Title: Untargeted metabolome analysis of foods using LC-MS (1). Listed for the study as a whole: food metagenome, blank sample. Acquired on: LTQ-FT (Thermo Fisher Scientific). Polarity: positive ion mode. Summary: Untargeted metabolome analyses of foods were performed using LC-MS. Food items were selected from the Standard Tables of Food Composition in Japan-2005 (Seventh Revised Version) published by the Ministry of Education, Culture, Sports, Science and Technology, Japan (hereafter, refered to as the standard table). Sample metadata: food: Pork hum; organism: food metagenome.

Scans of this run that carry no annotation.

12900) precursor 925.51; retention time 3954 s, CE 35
MZ:
777.67,732.68,423.51,722.48
Int.:
100,86,33,26

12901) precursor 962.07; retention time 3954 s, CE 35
MZ:
531.40,425.17,831.91,617.14
Int.:
100,72,35,30

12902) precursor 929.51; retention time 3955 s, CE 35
MZ:
891.57,442.49,600.52,631.88
Int.:
100,54,48,36

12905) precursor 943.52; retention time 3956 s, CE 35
MZ:
797.50,769.20,617.43,672.73,481.01,636.64,798.31,847.42,486.43
Int.:
100,79,58,40,37,32,32,14,10

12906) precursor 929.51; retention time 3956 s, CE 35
MZ:
442.35,635.15,600.89,822.91,816.45
Int.:
100,72,52,51,27

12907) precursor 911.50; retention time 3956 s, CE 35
MZ:
783.72,496.44
Int.:
100,59

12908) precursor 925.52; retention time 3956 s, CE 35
MZ:
723.86
Int.:
100

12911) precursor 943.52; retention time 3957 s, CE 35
MZ:
799.37,780.01,582.40,601.35,798.25,424.72,423.38,491.50,323.02,618.28,443.08,735.34,606.33,426.06
Int.:
100,28,27,27,22,19,19,12,11,10,10,9,7,5

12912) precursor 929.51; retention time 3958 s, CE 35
MZ:
897.16,662.87
Int.:
100,44

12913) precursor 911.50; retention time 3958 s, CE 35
MZ:
860.73,680.99,390.40,892.48,678.00
Int.:
100,50,36,29,16

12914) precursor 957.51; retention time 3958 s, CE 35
MZ:
883.67,811.31,803.49,420.62,423.13,631.68,513.02,480.89,658.89,571.39
Int.:
100,93,56,24,22,14,12,12,11,7

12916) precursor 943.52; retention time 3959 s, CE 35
MZ:
601.27,782.62,600.17,581.45,799.20,891.79,423.55
Int.:
100,45,39,28,17,11,10

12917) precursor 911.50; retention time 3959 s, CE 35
MZ:
893.54,405.30
Int.:
100,32

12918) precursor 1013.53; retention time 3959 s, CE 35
MZ:
980.94,651.76,315.77
Int.:
100,38,10

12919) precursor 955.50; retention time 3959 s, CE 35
MZ:
691.43,599.50,461.34,836.64,501.33,886.04,613.59
Int.:
100,96,56,39,37,23,21

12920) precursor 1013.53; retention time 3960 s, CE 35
MZ:
953.33,879.27,888.54,967.87
Int.:
100,15,14,6

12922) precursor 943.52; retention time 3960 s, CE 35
MZ:
517.86,727.22,610.71,582.52,599.52,926.50,581.04,550.61,424.20,441.90,367.15,600.12,755.65,815.22,371.72
Int.:
100,79,64,61,56,38,33,31,28,21,19,14,13,10,8

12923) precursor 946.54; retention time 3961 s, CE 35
MZ:
800.63,821.41,784.02,837.45,616.82,578.85,932.04,731.00,569.60,600.97
Int.:
100,56,54,34,29,17,13,6,3,3

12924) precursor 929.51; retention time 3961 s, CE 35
MZ:
599.43,895.92,797.48,441.19,584.77,350.19,887.43,581.24,617.49,335.39,340.10,749.22,853.79,632.07,846.00,411.35,773.83
Int.:
100,77,63,45,42,23,20,18,15,14,11,11,10,9,8,8,6

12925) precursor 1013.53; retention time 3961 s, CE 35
MZ:
579.29
Int.:
100

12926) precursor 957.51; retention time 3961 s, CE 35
MZ:
635.32,704.01,442.38,419.03,727.91
Int.:
100,56,45,30,20

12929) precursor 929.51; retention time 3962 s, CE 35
MZ:
797.17,635.27,599.37,854.15,423.50,815.20,798.49,617.08
Int.:
100,76,75,71,45,37,35,23

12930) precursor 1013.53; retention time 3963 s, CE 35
MZ:
391.50,669.31,939.78
Int.:
100,27,12

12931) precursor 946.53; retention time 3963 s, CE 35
MZ:
849.61,921.77,751.58,304.54,873.25,765.99,486.29,931.53,815.72,423.79
Int.:
100,99,62,54,38,30,19,18,5,4

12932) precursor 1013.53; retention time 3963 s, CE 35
MZ:
309.73,858.94,453.37
Int.:
100,72,22

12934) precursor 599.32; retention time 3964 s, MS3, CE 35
MZ:
205.22,361.95,173.56
Int.:
100,23,12

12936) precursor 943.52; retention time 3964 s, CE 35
MZ:
600.34,423.33,797.23,617.14,925.93,797.97,932.14,848.59,423.97,599.26,551.58
Int.:
100,57,45,41,36,29,22,16,12,11,4

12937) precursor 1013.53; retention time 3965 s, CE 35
MZ:
839.50,972.01,868.26,535.49,428.77,958.42,626.03
Int.:
100,100,29,25,18,14,11

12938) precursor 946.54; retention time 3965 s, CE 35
MZ:
873.34,830.53,269.32,815.26,619.48,556.29,800.36,549.19
Int.:
100,61,47,44,28,26,13,10

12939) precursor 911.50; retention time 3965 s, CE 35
MZ:
457.60,833.20,903.68,462.35,682.33,525.34,481.41
Int.:
100,95,70,26,16,16,10
